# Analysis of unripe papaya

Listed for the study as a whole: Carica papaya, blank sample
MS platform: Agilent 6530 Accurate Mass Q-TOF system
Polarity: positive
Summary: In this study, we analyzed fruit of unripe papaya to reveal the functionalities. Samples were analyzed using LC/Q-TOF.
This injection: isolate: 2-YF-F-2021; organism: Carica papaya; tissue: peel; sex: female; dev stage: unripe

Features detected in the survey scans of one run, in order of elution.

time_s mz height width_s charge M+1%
220 116.979 1.5e3 6 - -
220 142.963 1.9e3 12 - -
220 172.976 1.5e3 3 - -
221 139.969 1.5e3 3 - -
221 100.936 1.4e3 5 - -
222 172.972 1.6e3 4 - -
222 186.961 2.1e3 4 - -
223 139.965 1.7e3 4 - -
224 189.122 1.6e3 5 - -
225 131.931 1.6e3 16 - -
225 99.926 1.4e3 21 - -
225 124.962 1.2e3 33 - -
225 176.024 1.5e3 5 - -
225 142.960 1.8e3 4 - -
225 176.027 1.4e3 2 - -
226 100.933 1.4e3 2 - -
227 159.970 1.4e3 7 - -
227 112.958 2.4e3 21 - -
228 186.961 1.6e3 6 - -
228 193.930 1.2e3 6 - -
228 172.973 1.7e3 9 - -
229 126.964 1.3e3 6 - -
229 146.080 1.3e3 6 - -
229 176.027 1.3e3 2 - -
230 143.959 1.5e3 4 - -
230 114.982 2.1e3 95 - -
232 191.953 1.6e3 12 - -
232 143.033 1.2e3 5 - -
233 100.938 1.3e3 4 - -
233 116.982 1.5e3 2 - -
233 133.066 1.5e3 16 - -
234 159.970 1.4e3 9 - -
234 959.962 1.6e3 5 - -
234 130.005 1.5e3 12 - -
234 129.969 1.5e3 15 - -
235 193.929 1.3e3 12 - -
235 176.025 1.3e3 2 - -
235 142.963 1.9e3 5 - -
236 140.957 2.2e3 1 - -
236 172.975 1.6e3 12 - -
236 131.931 1.4e3 13 - -
236 100.933 1.3e3 3 - -
236 186.958 1.8e3 5 - -
236 149.044 1.2e3 6 - -
237 261.144 1.7e3 8 - -
237 261.146 1.7e3 2 - -
238 143.960 1.2e3 16 - -
239 154.966 1.4e3 3 - -
239 129.968 1.2e3 3 - -
240 176.025 1.5e3 3 - -
240 100.936 1.5e3 4 - -
240 159.967 1.3e3 3 - -
242 116.978 1.5e3 7 - -
242 99.927 1.3e3 9 - -
243 186.962 1.8e3 7 - -
244 129.971 1.3e3 4 - -
244 112.958 2.5e3 11 - -
245 149.045 1.3e3 9 - -
245 109.944 1.6e3 10 - -
245 959.965 1.5e3 15 - -
245 159.970 1.2e3 2 - -
246 249.996 1.9e3 25 - -
246 131.931 1.3e3 7 - -
246 186.963 1.6e3 2 - -
247 112.957 2.1e3 21 - -
247 176.933 1.6e3 1 - -
247 116.978 1.6e3 22 - -
248 203.138 1.4e3 6 - -
249 184.984 1.2e3 7 - -
249 77.502 1.4e3 4 - -
249 142.962 1.9e3 7 - -
249 139.965 1.8e3 36 - -
250 98.979 1.9e3 6 - -
251 200.000 2.2e3 44 - -
251 99.926 1.2e3 2 - -
251 159.968 1.4e3 7 - -
252 176.026 1.5e3 5 - -
252 175.016 1.5e3 20 - -
253 172.974 1.4e3 3 - -
253 186.962 1.8e3 1 - -
254 143.960 1.2e3 12 - -
254 182.981 2.5e3 2 - -
254 154.967 1.4e3 5 - -
255 98.982 2.1e3 11 - -
255 189.122 1.8e3 8 - -
255 191.954 1.3e3 3 - -
255 159.965 1.7e3 3 - -
255 959.964 1.7e3 19 - -
255 193.929 1.2e3 11 - -
256 156.971 1.4e3 9 - -
256 186.964 1.5e3 2 - -
257 100.934 1.3e3 5 - -
257 172.974 1.7e3 6 - -
257 140.955 2.9e3 33 - -
257 131.930 1.6e3 23 - -
258 129.969 1.4e3 42 - -
258 98.979 1.7e3 1 - -
259 122.053 2.6e3 20 - -
259 126.965 1.3e3 15 - -
260 186.959 2.2e3 6 - -
